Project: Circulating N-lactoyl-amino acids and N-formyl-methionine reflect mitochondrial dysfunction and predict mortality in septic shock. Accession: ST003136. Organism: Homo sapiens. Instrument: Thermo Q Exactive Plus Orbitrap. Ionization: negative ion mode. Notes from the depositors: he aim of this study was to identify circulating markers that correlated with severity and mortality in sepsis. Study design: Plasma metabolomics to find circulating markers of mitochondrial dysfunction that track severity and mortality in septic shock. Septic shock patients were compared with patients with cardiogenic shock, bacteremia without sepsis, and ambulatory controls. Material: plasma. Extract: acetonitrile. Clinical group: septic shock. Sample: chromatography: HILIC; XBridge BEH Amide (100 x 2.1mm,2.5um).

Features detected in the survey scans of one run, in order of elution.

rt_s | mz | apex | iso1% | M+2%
828 | 273.883 | 1.8e5 | - | -
828 | 350.861 | 1.5e5 | - | -
828 | 118.927 | 1.0e5 | - | -
828 | 284.920 | 7.0e4 | - | -
835 | 274.881 | 7.2e4 | - | -
841 | 234.976 | 6.0e4 | - | -
843 | 292.946 | 1.9e5 | - | -
847 | 90.010 | 1.3e5 | - | -
847 | 199.007 | 9.9e4 | - | -
847 | 132.020 | 5.6e4 | - | -
848 | 293.176 | 3.4e5 | 22 | -
849 | 75.009 | 2.7e5 | 4 | -
849 | 248.973 | 1.3e5 | - | -
851 | 232.979 | 6.1e5 | - | -
853 | 265.148 | 1.4e5 | - | -
853 | 122.025 | 1.2e5 | - | -
853 | 199.171 | 7.0e4 | - | -
853 | 233.978 | 5.9e4 | - | -
853 | 297.153 | 5.7e4 | - | -
854 | 325.185 | 2.0e5 | 21 | -
854 | 311.169 | 1.6e5 | 18 | -
854 | 220.971 | 1.2e5 | - | -
854 | 87.020 | 9.9e4 | - | -
854 | 129.056 | 9.4e4 | - | -
854 | 227.202 | 9.3e4 | - | -
854 | 124.040 | 8.6e4 | - | -
854 | 241.218 | 7.6e4 | - | -
854 | 117.019 | 7.3e4 | - | -
856 | 255.233 | 1.2e6 | 17 | -
856 | 304.928 | 1.2e5 | - | -
856 | 244.961 | 1.1e5 | - | -
856 | 130.041 | 9.7e4 | - | -
856 | 339.200 | 9.3e4 | - | -
856 | 285.990 | 7.1e4 | - | -
856 | 116.025 | 6.7e4 | - | -
856 | 281.249 | 6.4e4 | - | -
857 | 283.265 | 9.0e5 | 18 | -
857 | 118.041 | 1.3e5 | - | -
857 | 352.213 | 1.0e5 | 18 | -
857 | 120.057 | 8.9e4 | - | -
857 | 144.057 | 6.0e4 | - | -
858 | 227.005 | 4.7e5 | - | -
858 | 91.030 | 3.9e5 | - | -
858 | 134.047 | 7.5e4 | - | -
858 | 142.041 | 6.6e4 | - | -
858 | 168.981 | 6.4e4 | - | -
860 | 166.984 | 8.7e5 | - | -
860 | 232.925 | 6.6e5 | - | -
860 | 233.924 | 1.1e5 | - | -
860 | 156.001 | 7.8e4 | - | -
862 | 167.983 | 9.3e4 | - | -
865 | 391.289 | 6.5e4 | - | -
868 | 313.931 | 1.1e5 | - | -
870 | 234.922 | 7.1e4 | - | -
873 | 118.918 | 1.3e5 | - | -
874 | 116.973 | 5.5e4 | - | -
879 | 246.981 | 1.2e5 | - | -
879 | 262.955 | 6.7e4 | - | -
881 | 117.929 | 3.5e5 | - | -
881 | 220.945 | 6.5e4 | - | -
883 | 173.958 | 6.0e5 | - | -
883 | 114.934 | 1.8e5 | - | -
883 | 236.953 | 1.4e5 | - | -
883 | 204.971 | 1.0e5 | - | -
885 | 313.053 | 8.8e4 | - | -
885 | 374.328 | 7.1e4 | 24 | -
886 | 154.947 | 8.9e5 | - | -
886 | 155.947 | 8.9e4 | - | -
887 | 196.994 | 7.6e5 | - | -
887 | 310.902 | 2.8e5 | - | -
887 | 286.912 | 2.5e5 | - | -
887 | 254.961 | 2.4e5 | - | -
887 | 292.892 | 2.2e5 | - | -
887 | 197.994 | 7.1e4 | - | -
889 | 314.929 | 5.7e4 | - | -
890 | 288.909 | 1.1e5 | - | -
890 | 311.902 | 5.4e4 | - | -
891 | 348.935 | 6.4e4 | 24 | -
891 | 156.944 | 6.3e4 | - | -
893 | 315.042 | 1.1e6 | 10 | 2
893 | 179.038 | 2.0e5 | - | -
893 | 293.891 | 5.7e4 | - | -
894 | 336.899 | 4.3e5 | 23 | 13
894 | 174.955 | 3.9e5 | - | -
894 | 418.902 | 1.1e5 | - | -
894 | 248.987 | 6.6e4 | - | -
895 | 208.935 | 1.2e6 | - | -
895 | 210.932 | 5.2e5 | - | -
895 | 335.902 | 1.2e5 | - | -
895 | 122.025 | 1.1e5 | - | -
895 | 174.962 | 9.6e4 | - | -
895 | 396.865 | 6.6e4 | 29 | -
896 | 209.934 | 1.3e5 | 14 | 39
896 | 257.925 | 1.1e5 | - | -
896 | 256.962 | 1.0e5 | - | -
896 | 221.031 | 7.5e4 | - | -
899 | 343.995 | 3.3e5 | - | -
899 | 340.924 | 1.5e5 | - | -
899 | 300.968 | 1.4e5 | - | -
899 | 250.982 | 1.1e5 | - | -
899 | 197.093 | 7.4e4 | - | -
904 | 258.921 | 4.1e5 | - | -
904 | 176.984 | 9.4e4 | - | -
906 | 91.030 | 2.9e5 | - | -
907 | 116.973 | 8.2e4 | - | -
907 | 259.921 | 7.4e4 | - | -
908 | 235.954 | 1.9e5 | - | -
908 | 102.038 | 7.7e4 | - | -
910 | 276.932 | 2.1e5 | - | -
910 | 222.991 | 8.1e4 | - | -
911 | 182.989 | 9.3e4 | - | -
914 | 198.954 | 1.1e5 | - | -
915 | 91.030 | 3.5e5 | - | -
918 | 135.971 | 7.4e4 | - | -
919 | 96.009 | 2.0e5 | - | -
919 | 126.017 | 1.1e5 | - | -
919 | 239.060 | 7.2e4 | - | -
919 | 80.012 | 6.0e4 | - | -
920 | 119.017 | 8.7e5 | - | -
920 | 87.045 | 1.5e5 | - | -
920 | 114.936 | 8.1e4 | - | -
922 | 76.970 | 3.5e5 | - | -
922 | 100.986 | 2.7e5 | - | -
922 | 95.981 | 1.2e5 | - | -
922 | 134.973 | 1.0e5 | - | -
922 | 96.978 | 9.0e4 | - | -
922 | 265.075 | 5.9e4 | - | -
922 | 102.064 | 5.9e4 | - | -
922 | 122.968 | 5.8e4 | - | -
923 | 85.005 | 8.1e5 | - | -
923 | 91.030 | 4.2e5 | - | -
923 | 116.960 | 7.6e4 | - | -
923 | 98.949 | 7.0e4 | - | -
923 | 298.914 | 5.9e4 | - | -
923 | 204.913 | 5.7e4 | - | -
924 | 83.025 | 1.1e6 | - | -
924 | 97.041 | 4.7e5 | - | -
924 | 255.233 | 4.2e5 | - | -
924 | 230.013 | 3.9e5 | - | -
924 | 95.025 | 3.7e5 | 6 | -
924 | 283.265 | 3.1e5 | 18 | -
924 | 93.010 | 2.9e5 | - | -
924 | 212.075 | 2.3e5 | - | -
924 | 292.147 | 1.9e5 | 16 | -
924 | 126.905 | 1.7e5 | - | -
924 | 112.986 | 1.7e5 | - | -
924 | 143.108 | 1.4e5 | - | -
924 | 396.158 | 1.3e5 | - | -
924 | 84.009 | 1.2e5 | - | -
924 | 311.169 | 1.0e5 | - | -
924 | 104.026 | 9.5e4 | - | -
924 | 159.010 | 9.5e4 | - | -
924 | 325.185 | 9.3e4 | - | -
924 | 191.108 | 9.0e4 | - | -
924 | 399.133 | 8.5e4 | 18 | -
924 | 281.249 | 7.9e4 | - | -
924 | 372.114 | 7.3e4 | 17 | 33
924 | 339.200 | 5.9e4 | - | -
924 | 171.139 | 5.6e4 | - | -
924 | 101.981 | 5.6e4 | - | -
